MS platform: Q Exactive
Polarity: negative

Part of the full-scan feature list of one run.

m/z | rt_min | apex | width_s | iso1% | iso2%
376.862 | 17.97 | 4.6e4 | 43 | - | -
246.930 | 18.00 | 6.6e4 | 62 | - | -
244.906 | 18.02 | 7.1e4 | 43 | - | -
134.047 | 18.02 | 4.0e4 | 6 | - | -
310.878 | 18.04 | 6.1e4 | 19 | - | -
350.871 | 18.04 | 4.5e4 | 11 | - | -
416.843 | 18.07 | 4.8e4 | 10 | - | -
110.025 | 18.07 | 2.9e5 | 47 | - | -
114.934 | 18.07 | 9.3e4 | 90 | - | -
356.886 | 18.10 | 3.8e4 | 7 | - | -
117.929 | 18.10 | 2.4e5 | 70 | 10 | -
118.927 | 18.10 | 5.9e4 | 81 | - | -
389.872 | 18.10 | 4.8e4 | 5 | - | -
408.856 | 18.10 | 4.0e4 | 4 | - | -
456.835 | 18.10 | 4.0e4 | 7 | - | -
128.036 | 18.13 | 3.1e5 | 24 | - | -
145.015 | 18.13 | 1.7e5 | 29 | - | -
94.993 | 18.13 | 1.6e5 | 143 | - | -
120.973 | 18.13 | 5.5e4 | 85 | - | -
693.768 | 18.13 | 4.2e4 | 4 | - | -
143.916 | 18.13 | 4.1e4 | 76 | - | -
144.976 | 18.15 | 5.3e5 | 6 | - | -
127.004 | 18.15 | 7.9e4 | 14 | - | -
746.752 | 18.15 | 5.3e4 | 8 | - | -
799.733 | 18.15 | 4.0e4 | 6 | - | -
873.718 | 18.18 | 5.9e4 | 9 | - | -
852.721 | 18.18 | 5.9e4 | 8 | - | -
792.248 | 18.20 | 8.0e4 | 8 | - | -
895.709 | 18.20 | 6.1e4 | 8 | - | -
944.364 | 18.20 | 5.4e4 | 6 | - | -
838.399 | 18.23 | 8.5e4 | 6 | - | -
825.065 | 18.23 | 7.9e4 | 9 | - | -
229.023 | 18.23 | 6.3e4 | 3 | - | -
109.041 | 18.23 | 4.9e4 | 360 | - | -
228.915 | 18.23 | 4.7e4 | 7 | - | -
803.408 | 18.23 | 4.2e4 | 8 | - | -
200.958 | 18.25 | 7.3e4 | 13 | - | -
162.952 | 18.28 | 2.3e5 | 13 | - | -
86.025 | 18.28 | 7.7e4 | 423 | - | -
139.001 | 18.28 | 6.2e4 | 9 | - | -
860.722 | 18.28 | 5.6e4 | 9 | - | -
931.362 | 18.28 | 4.2e4 | 9 | - | -
485.855 | 18.28 | 3.9e4 | 6 | - | -
228.840 | 18.30 | 2.3e5 | 12 | - | -
122.931 | 18.30 | 1.5e5 | 13 | - | -
122.963 | 18.30 | 1.5e5 | 9 | - | -
732.430 | 18.30 | 7.3e4 | 10 | - | -
364.881 | 18.30 | 4.5e4 | 6 | - | -
305.921 | 18.32 | 4.9e4 | 4 | - | -
294.774 | 18.32 | 4.8e4 | 6 | - | -
115.077 | 18.33 | 9.6e4 | 429 | - | -
96.978 | 18.33 | 7.4e4 | 26 | - | -
100.959 | 18.33 | 6.8e4 | 15 | - | -
246.930 | 18.33 | 5.1e4 | 13 | - | -
434.856 | 18.33 | 4.7e4 | 9 | - | -
180.927 | 18.35 | 3.7e5 | 25 | - | -
246.898 | 18.35 | 3.2e5 | 27 | - | -
229.025 | 18.35 | 3.0e5 | 4 | - | -
162.966 | 18.35 | 2.7e5 | 7 | - | -
101.989 | 18.35 | 1.8e5 | 41 | - | -
143.108 | 18.35 | 1.6e5 | 97 | - | -
295.040 | 18.35 | 1.6e5 | 5 | - | -
335.061 | 18.35 | 1.5e5 | 3 | - | -
401.084 | 18.35 | 1.4e5 | 5 | - | -
122.972 | 18.35 | 1.4e5 | 10 | - | -
306.922 | 18.35 | 1.1e5 | 7 | - | -
205.975 | 18.35 | 1.1e5 | 9 | - | -
310.878 | 18.35 | 7.4e4 | 9 | - | -
360.895 | 18.35 | 6.2e4 | 9 | - | -
162.967 | 18.38 | 4.0e5 | 10 | - | -
162.955 | 18.38 | 3.8e5 | 31 | - | -
150.963 | 18.38 | 2.6e5 | 23 | - | -
103.413 | 18.38 | 1.3e5 | 7 | - | -
984.181 | 18.38 | 1.2e5 | 10 | - | -
315.903 | 18.38 | 1.1e5 | 7 | - | -
146.987 | 18.38 | 1.0e5 | 12 | - | -
123.902 | 18.38 | 8.9e4 | 21 | - | -
641.779 | 18.38 | 8.0e4 | 4 | - | -
228.969 | 18.38 | 6.5e4 | 6 | - | -
336.892 | 18.38 | 6.0e4 | 4 | - | -
439.864 | 18.38 | 5.2e4 | 7 | - | -
412.887 | 18.38 | 4.8e4 | 4 | - | -
654.303 | 18.38 | 4.5e4 | 4 | - | -
443.870 | 18.38 | 4.3e4 | 6 | - | -
294.770 | 18.39 | 1.3e5 | 11 | - | -
228.923 | 18.40 | 4.6e5 | 9 | - | -
188.931 | 18.40 | 3.4e5 | 12 | - | -
162.905 | 18.40 | 2.7e5 | 13 | - | -
168.962 | 18.40 | 2.3e5 | 38 | - | -
134.973 | 18.40 | 2.1e5 | 31 | - | -
188.871 | 18.40 | 1.6e5 | 10 | - | -
719.434 | 18.40 | 1.5e5 | 4 | - | -
614.304 | 18.40 | 1.0e5 | 7 | - | -
698.278 | 18.40 | 9.2e4 | 10 | - | -
84.991 | 18.40 | 8.4e4 | 16 | - | -
295.045 | 18.40 | 5.5e4 | 4 | - | -
190.956 | 18.42 | 5.3e5 | 32 | - | -
362.892 | 18.42 | 4.1e5 | 23 | - | -
296.920 | 18.42 | 4.0e5 | 25 | - | -
237.933 | 18.42 | 2.8e5 | 28 | - | -
838.399 | 18.42 | 2.8e5 | 22 | - | -
468.856 | 18.42 | 2.3e5 | 24 | - | -
951.196 | 18.42 | 1.9e5 | 19 | - | -
295.039 | 18.42 | 1.8e5 | 5 | - | -
620.816 | 18.42 | 1.8e5 | 13 | - | -
82.973 | 18.42 | 1.6e5 | 26 | - | -
401.079 | 18.42 | 1.3e5 | 4 | - | -
288.888 | 18.42 | 1.2e5 | 16 | - | -
400.649 | 18.42 | 1.1e5 | 3 | - | -
628.832 | 18.42 | 1.1e5 | 19 | - | -
367.859 | 18.42 | 9.1e4 | 23 | - | -
555.828 | 18.42 | 8.8e4 | 7 | - | -
648.790 | 18.42 | 7.9e4 | 6 | - | -
574.822 | 18.42 | 7.1e4 | 23 | - | -
228.894 | 18.42 | 6.3e4 | 3 | - | -
509.841 | 18.42 | 5.9e4 | 13 | - | -
540.821 | 18.42 | 5.2e4 | 7 | - | -
440.620 | 18.42 | 5.0e4 | 12 | - | -
254.930 | 18.42 | 3.8e4 | 9 | - | -
454.854 | 18.44 | 9.2e4 | 16 | - | -
571.823 | 18.44 | 4.0e4 | 6 | - | -
614.805 | 18.45 | 4.6e5 | 25 | - | -
845.231 | 18.45 | 3.7e5 | 23 | 72 | -
400.847 | 18.45 | 3.6e5 | 20 | - | -
792.748 | 18.45 | 3.1e5 | 16 | - | -
789.745 | 18.45 | 3.0e5 | 26 | - | -
653.799 | 18.45 | 2.9e5 | 22 | - | -
334.881 | 18.45 | 2.8e5 | 28 | - | -
966.019 | 18.45 | 2.8e5 | 6 | - | -
932.700 | 18.45 | 2.5e5 | 22 | - | -
99.007 | 18.45 | 2.5e5 | 26 | - | -
122.972 | 18.45 | 2.4e5 | 16 | - | -
580.815 | 18.45 | 1.8e5 | 22 | - | -
402.373 | 18.45 | 1.6e5 | 4 | - | -
73.978 | 18.45 | 1.6e5 | 12 | - | -
505.849 | 18.45 | 1.4e5 | 19 | - | -
440.893 | 18.45 | 1.4e5 | 26 | - | -
335.062 | 18.45 | 1.2e5 | 3 | - | -
383.890 | 18.45 | 1.1e5 | 22 | - | -
82.087 | 18.45 | 1.1e5 | 6 | - | -
167.015 | 18.45 | 8.7e4 | 20 | - | -
72.535 | 18.45 | 8.6e4 | 22 | - | -
655.793 | 18.45 | 7.9e4 | 7 | - | -
483.875 | 18.45 | 7.8e4 | 10 | - | -
387.879 | 18.45 | 7.5e4 | 13 | - | -
485.856 | 18.45 | 6.2e4 | 3 | - | -
367.699 | 18.45 | 5.0e4 | 3 | - | -
895.375 | 18.47 | 4.6e5 | 17 | - | -
123.971 | 18.47 | 4.3e5 | 32 | - | -
673.800 | 18.47 | 3.5e5 | 10 | - | -
286.891 | 18.47 | 3.1e5 | 27 | - | -
825.065 | 18.47 | 2.9e5 | 20 | - | -
944.029 | 18.47 | 2.9e5 | 20 | - | -
388.888 | 18.47 | 2.6e5 | 9 | - | -
465.857 | 18.47 | 2.5e5 | 20 | - | -
648.121 | 18.47 | 2.2e5 | 9 | - | -
147.963 | 18.47 | 2.2e5 | 32 | - | -
567.832 | 18.47 | 2.1e5 | 10 | - | -
70.313 | 18.47 | 1.6e5 | 10 | - | -
156.955 | 18.47 | 1.5e5 | 22 | - | -
139.000 | 18.47 | 1.5e5 | 12 | - | -
122.932 | 18.47 | 1.4e5 | 9 | - | -
83.014 | 18.47 | 1.4e5 | 6 | - | -
87.974 | 18.47 | 1.1e5 | 13 | - | -
163.995 | 18.47 | 1.1e5 | 10 | - | -
100.219 | 18.47 | 1.0e5 | 28 | - | -
694.805 | 18.47 | 8.9e4 | 9 | - | -
364.881 | 18.47 | 7.2e4 | 3 | - | -
478.858 | 18.47 | 6.4e4 | 12 | - | -
293.177 | 18.47 | 5.6e4 | 4 | - | -
633.799 | 18.49 | 4.5e5 | 20 | - | -
481.888 | 18.49 | 7.3e4 | 12 | - | -
522.864 | 18.50 | 5.3e5 | 23 | - | -
269.959 | 18.50 | 4.9e5 | 29 | - | -
91.640 | 18.50 | 4.7e5 | 23 | - | -
826.735 | 18.50 | 4.7e5 | 23 | - | -
295.406 | 18.50 | 4.4e5 | 20 | - | -
124.972 | 18.50 | 3.8e5 | 32 | - | -
408.884 | 18.50 | 3.5e5 | 15 | - | -
352.863 | 18.50 | 3.0e5 | 18 | - | -
402.885 | 18.50 | 2.8e5 | 25 | - | -
683.779 | 18.50 | 2.7e5 | 9 | - | -
692.787 | 18.50 | 2.7e5 | 9 | - | -
707.775 | 18.50 | 2.7e5 | 6 | - | -
378.887 | 18.50 | 2.6e5 | 19 | - | -
813.740 | 18.50 | 2.5e5 | 6 | - | -
454.352 | 18.50 | 2.5e5 | 12 | - | -
754.757 | 18.50 | 2.4e5 | 9 | - | -
767.754 | 18.50 | 2.3e5 | 25 | 100 | -
103.414 | 18.50 | 2.0e5 | 9 | - | -
335.399 | 18.50 | 1.9e5 | 15 | - | -
392.856 | 18.50 | 1.7e5 | 16 | - | -
82.087 | 18.50 | 1.7e5 | 6 | - | -
527.331 | 18.50 | 1.7e5 | 16 | - | -
102.990 | 18.50 | 1.6e5 | 35 | - | -
400.652 | 18.50 | 1.6e5 | 6 | - | -
91.638 | 18.50 | 1.4e5 | 23 | - | -
372.894 | 18.50 | 1.1e5 | 13 | - | -
498.820 | 18.50 | 1.1e5 | 6 | - | -
257.923 | 18.50 | 1.1e5 | 22 | - | -
